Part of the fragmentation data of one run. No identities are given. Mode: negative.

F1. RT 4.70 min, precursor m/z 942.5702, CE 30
**HIGH (30-100%)** 295.2662
**MID (10-30%)** 361.1868 305.5654 107.6055 124.2266

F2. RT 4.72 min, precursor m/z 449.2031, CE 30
**HIGH (30-100%)** 159.0845
**MID (10-30%)** 59.0138 87.0092 58.4295 290.6323

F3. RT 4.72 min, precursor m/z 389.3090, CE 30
**HIGH (30-100%)** 59.0138
**LOW (0-10%)** 87.0088 57.0346 101.0241

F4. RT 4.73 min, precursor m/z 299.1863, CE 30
**HIGH (30-100%)** 299.1890 217.0034 59.0136 87.0087 86.0289 66.9122
**MID (10-30%)** 97.0661 249.2313

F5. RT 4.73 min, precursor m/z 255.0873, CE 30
**HIGH (30-100%)** 255.2329
**LOW (0-10%)** 255.2021 255.3040 255.1628

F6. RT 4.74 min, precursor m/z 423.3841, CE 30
**HIGH (30-100%)** 423.3849
**LOW (0-10%)** 61.9883 59.0138 121.0289 87.0085 57.0346

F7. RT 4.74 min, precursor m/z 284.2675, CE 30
**HIGH (30-100%)** 284.2675
**MID (10-30%)** 59.0138
**LOW (0-10%)** 146.0099 59.9435 114.8474

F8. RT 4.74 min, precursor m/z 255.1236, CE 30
**HIGH (30-100%)** 255.2330
**LOW (0-10%)** 255.2010 255.1620 255.3038 255.2867

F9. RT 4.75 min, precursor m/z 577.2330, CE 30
**HIGH (30-100%)** 561.2018 493.1390
**MID (10-30%)** 577.2393 101.9865 442.1793 131.0837 105.9509

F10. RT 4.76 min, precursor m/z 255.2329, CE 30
**HIGH (30-100%)** 255.2329
**LOW (0-10%)** 255.2008 255.1618 255.3033 255.2874

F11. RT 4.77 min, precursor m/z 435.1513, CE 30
**HIGH (30-100%)** 435.1509
**MID (10-30%)** 59.0141 255.2329
**LOW (0-10%)** 419.1194 97.0665 224.2809

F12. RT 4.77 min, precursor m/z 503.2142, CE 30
**HIGH (30-100%)** 503.2137
**MID (10-30%)** 59.0140
**LOW (0-10%)** 87.0088 485.5726

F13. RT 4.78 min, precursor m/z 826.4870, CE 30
**HIGH (30-100%)** 281.2494 301.2198 671.2042
**MID (10-30%)** 199.2446 723.4830 298.7630 119.0957

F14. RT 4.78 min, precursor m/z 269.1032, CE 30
**HIGH (30-100%)** 72.9934

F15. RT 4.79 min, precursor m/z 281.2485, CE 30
**HIGH (30-100%)** 281.2487
**LOW (0-10%)** 281.1829 281.3307 281.1408

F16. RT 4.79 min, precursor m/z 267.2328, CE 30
**HIGH (30-100%)** 267.2331
**LOW (0-10%)** 267.1962

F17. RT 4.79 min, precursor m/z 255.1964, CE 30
**HIGH (30-100%)** 255.2331
**LOW (0-10%)** 255.1622 255.3035 255.2877

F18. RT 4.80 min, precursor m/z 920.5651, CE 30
**HIGH (30-100%)** 303.2338 301.2177 319.2294 317.2111
**MID (10-30%)** 224.0726 168.0438 305.2444 112.8649

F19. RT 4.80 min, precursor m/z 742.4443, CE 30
**HIGH (30-100%)** 524.2729 112.9980 129.0539 218.8288 77.8764

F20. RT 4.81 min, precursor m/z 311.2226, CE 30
**HIGH (30-100%)** 311.2206 223.2063 267.1981 123.9778 153.8268 264.2975 276.2685 59.0058

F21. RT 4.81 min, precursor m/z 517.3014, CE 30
**HIGH (30-100%)** 59.0139 61.9884 255.2325 329.2727 492.6597 312.7821

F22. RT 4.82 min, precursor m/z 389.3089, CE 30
**HIGH (30-100%)** 59.0138
**LOW (0-10%)** 87.0091 69.0339

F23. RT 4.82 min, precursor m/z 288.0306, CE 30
**HIGH (30-100%)** 59.0138
**MID (10-30%)** 227.9736 203.9730
**LOW (0-10%)** 185.9631 228.9839 106.0151 59.0660 78.0312 126.1590 140.8925

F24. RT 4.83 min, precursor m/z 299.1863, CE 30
**HIGH (30-100%)** 299.1890 217.0027 59.0137 87.0088 204.9181 81.0348
**MID (10-30%)** 281.2133 99.0452 73.0534 113.0607

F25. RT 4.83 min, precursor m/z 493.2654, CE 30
**HIGH (30-100%)** 59.0138 61.9880 326.6854 277.2025 373.7833 159.0891 306.3295

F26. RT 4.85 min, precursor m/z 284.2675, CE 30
**HIGH (30-100%)** 284.2681
**MID (10-30%)** 59.0139
**LOW (0-10%)** 87.0093 67.2253 50.8904 135.2825 106.4343 100.6796

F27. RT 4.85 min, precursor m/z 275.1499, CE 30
**HIGH (30-100%)** 59.0140 275.1523 143.0714 87.0086 57.0346 99.0451 71.0132
**MID (10-30%)** 59.0627 65.9725

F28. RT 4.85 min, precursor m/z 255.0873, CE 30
**HIGH (30-100%)** 255.2332
**LOW (0-10%)** 255.1624 255.3037 255.2876

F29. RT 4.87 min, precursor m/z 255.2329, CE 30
**HIGH (30-100%)** 255.2330
**LOW (0-10%)** 255.3038 255.1635

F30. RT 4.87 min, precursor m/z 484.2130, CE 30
**HIGH (30-100%)** 255.2326 59.0138
**MID (10-30%)** 61.9885 424.1946 59.0628

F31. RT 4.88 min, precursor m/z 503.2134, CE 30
**HIGH (30-100%)** 503.2118 59.0138
**MID (10-30%)** 61.9886 135.0147 419.1300
**LOW (0-10%)** 179.1980 57.0347

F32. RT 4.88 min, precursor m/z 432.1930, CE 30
**HIGH (30-100%)** 400.1241 255.2329 59.0139 401.1242 432.1934
**MID (10-30%)** 161.8949 61.9885 181.8919 67.8825

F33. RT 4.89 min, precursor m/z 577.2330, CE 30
**HIGH (30-100%)** 561.2020 493.1372
**MID (10-30%)** 577.2343 494.1346 562.2104
**LOW (0-10%)** 503.4835 413.2231 68.9942 106.0479

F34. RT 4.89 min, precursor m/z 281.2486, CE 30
**HIGH (30-100%)** 281.2488
**LOW (0-10%)** 281.1680 281.3305

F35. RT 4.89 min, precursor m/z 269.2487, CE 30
**HIGH (30-100%)** 269.2495
**LOW (0-10%)** 57.9135

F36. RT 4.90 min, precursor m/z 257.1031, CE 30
**HIGH (30-100%)** 257.1034 153.0919

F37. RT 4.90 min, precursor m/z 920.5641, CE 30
**HIGH (30-100%)** 305.2488 301.2189 303.2330 317.2126 319.2288
**MID (10-30%)** 168.0429 224.0707 273.8070

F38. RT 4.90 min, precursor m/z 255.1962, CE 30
**HIGH (30-100%)** 255.2331
**LOW (0-10%)** 255.3040 255.1636

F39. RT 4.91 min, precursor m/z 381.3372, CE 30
**HIGH (30-100%)** 381.3401
**MID (10-30%)** 191.9988 156.9517 335.2566

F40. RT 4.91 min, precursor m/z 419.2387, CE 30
**HIGH (30-100%)** 61.9883 338.2424 256.2383 97.0660 290.2343 183.9268 59.0141

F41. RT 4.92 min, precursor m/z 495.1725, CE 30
**HIGH (30-100%)** 413.2233 59.0139 435.1511 61.9885 214.2637

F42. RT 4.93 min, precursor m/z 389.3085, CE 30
**HIGH (30-100%)** 59.0138
**LOW (0-10%)** 87.0091 123.1078

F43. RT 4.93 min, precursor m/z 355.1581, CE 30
**HIGH (30-100%)** 59.0139 67.9202 73.0288 250.2784

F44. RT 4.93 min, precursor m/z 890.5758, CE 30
**HIGH (30-100%)** 281.2488 291.1985
**MID (10-30%)** 209.1189 871.1808 495.2439 355.6662 186.0253 766.3224

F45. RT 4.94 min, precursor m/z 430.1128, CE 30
**HIGH (30-100%)** 59.0140 398.1199
**MID (10-30%)** 314.1046 426.3739 73.0791 65.0962 406.7561 77.9218 95.9026

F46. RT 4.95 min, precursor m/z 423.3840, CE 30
**HIGH (30-100%)** 423.3861
**LOW (0-10%)** 59.0139 84.0541 417.8170

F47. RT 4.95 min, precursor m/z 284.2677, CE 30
**HIGH (30-100%)** 284.2639
**LOW (0-10%)** 59.0139 87.0087 281.0887 138.1508 54.9382

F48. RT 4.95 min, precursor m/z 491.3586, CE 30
**HIGH (30-100%)** 59.0138
**MID (10-30%)** 283.2653 61.9883
**LOW (0-10%)** 343.0370

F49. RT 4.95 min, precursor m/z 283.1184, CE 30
**HIGH (30-100%)** 282.2521 283.2579
**LOW (0-10%)** 283.1909

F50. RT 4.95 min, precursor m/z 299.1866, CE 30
**HIGH (30-100%)** 299.1887 217.0035 87.0086 59.0139 57.9342
**MID (10-30%)** 294.7045 57.0350 113.0608

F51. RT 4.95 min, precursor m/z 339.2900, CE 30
**HIGH (30-100%)** 339.2927
**MID (10-30%)** 59.0138 82.9838 316.3208 178.8281
**LOW (0-10%)** 83.0948

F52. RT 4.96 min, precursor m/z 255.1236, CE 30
**HIGH (30-100%)** 255.2329
**LOW (0-10%)** 255.2044 255.1629

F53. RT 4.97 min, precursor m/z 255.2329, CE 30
**HIGH (30-100%)** 255.2330
**LOW (0-10%)** 255.2031 255.1621 255.3038

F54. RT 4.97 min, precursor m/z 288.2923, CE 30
**HIGH (30-100%)** 59.0138
**MID (10-30%)** 288.2931 203.9733 227.9731
**LOW (0-10%)** 228.9807 210.8327 104.9281

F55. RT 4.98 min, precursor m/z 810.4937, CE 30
**HIGH (30-100%)** 283.2656 810.4961 281.2516 562.4306 208.9202

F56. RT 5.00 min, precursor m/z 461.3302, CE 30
**HIGH (30-100%)** 281.2485 59.0138
**LOW (0-10%)** 57.0349 110.1445

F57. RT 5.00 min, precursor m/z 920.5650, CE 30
**HIGH (30-100%)** 305.2489 319.2280 301.2176
**MID (10-30%)** 303.2341 315.1971 168.0433 257.2284 224.0710 233.9051
**LOW (0-10%)** 271.2088 317.2138 475.2209

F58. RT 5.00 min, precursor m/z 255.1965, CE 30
**HIGH (30-100%)** 255.2329
**LOW (0-10%)** 255.2018 255.1619

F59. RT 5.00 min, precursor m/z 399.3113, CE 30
**HIGH (30-100%)** 2144.7253 1835.2642 399.2771 643.5289

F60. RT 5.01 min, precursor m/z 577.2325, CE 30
**HIGH (30-100%)** 561.1992 493.1384 577.2335
**MID (10-30%)** 562.2137 564.6719 86.9494 443.0177 535.1207

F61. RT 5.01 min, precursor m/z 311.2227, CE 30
**HIGH (30-100%)** 311.2231
**MID (10-30%)** 188.7850

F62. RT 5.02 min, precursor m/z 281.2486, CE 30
**HIGH (30-100%)** 281.2487
**LOW (0-10%)** 281.1680 281.3303

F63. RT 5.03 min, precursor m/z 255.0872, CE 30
**HIGH (30-100%)** 255.2329
**LOW (0-10%)** 255.2023 255.3033 255.1627

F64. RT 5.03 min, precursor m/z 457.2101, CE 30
**HIGH (30-100%)** 59.0138 281.2496
**MID (10-30%)** 87.0088 144.1637

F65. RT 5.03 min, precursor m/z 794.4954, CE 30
**HIGH (30-100%)** 281.2493 794.4862 303.2357 459.8497 525.3742

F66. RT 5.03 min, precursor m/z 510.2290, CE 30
**HIGH (30-100%)** 59.0139 281.2485 374.2022 281.2067

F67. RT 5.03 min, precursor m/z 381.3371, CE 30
**HIGH (30-100%)** 381.3403
**MID (10-30%)** 217.0033 118.8541 139.1770 179.9811 61.9685

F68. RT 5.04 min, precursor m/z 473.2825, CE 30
**HIGH (30-100%)** 473.2825 59.0138
**MID (10-30%)** 87.0090
**LOW (0-10%)** 318.0873 412.8109

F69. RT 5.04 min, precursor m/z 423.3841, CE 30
**HIGH (30-100%)** 423.3850
**LOW (0-10%)** 58.8981 93.1447

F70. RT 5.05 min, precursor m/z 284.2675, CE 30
**HIGH (30-100%)** 284.2679
**LOW (0-10%)** 59.0138 149.2400 105.2021 277.9698 62.8146

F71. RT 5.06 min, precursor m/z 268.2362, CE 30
**HIGH (30-100%)** 268.2352
**MID (10-30%)** 60.3590 83.7892 153.2084 72.9218

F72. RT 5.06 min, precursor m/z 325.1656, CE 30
**HIGH (30-100%)** 140.8262 190.0436 133.1402 109.1277

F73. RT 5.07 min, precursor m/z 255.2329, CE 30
**HIGH (30-100%)** 255.2329
**LOW (0-10%)** 255.2010 255.1615 255.3031 255.2877

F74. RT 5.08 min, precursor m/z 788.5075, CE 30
**HIGH (30-100%)** 281.2491 171.1033 291.1982 309.2086
**MID (10-30%)** 209.1203 193.1254 325.2032

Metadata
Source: Caenorhabditis elegans
Instrument: Thermo Orbitrap ID-X Tribrid
Medium: NGM plates with OP50, 51 mM NaCl
Method: negative mode lipidomics, C18
Genotype: wild type
Material: whole worms (day 1 adults)
Time: day 1 adult
This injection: sample source: C.Elegans tissue
Dataset: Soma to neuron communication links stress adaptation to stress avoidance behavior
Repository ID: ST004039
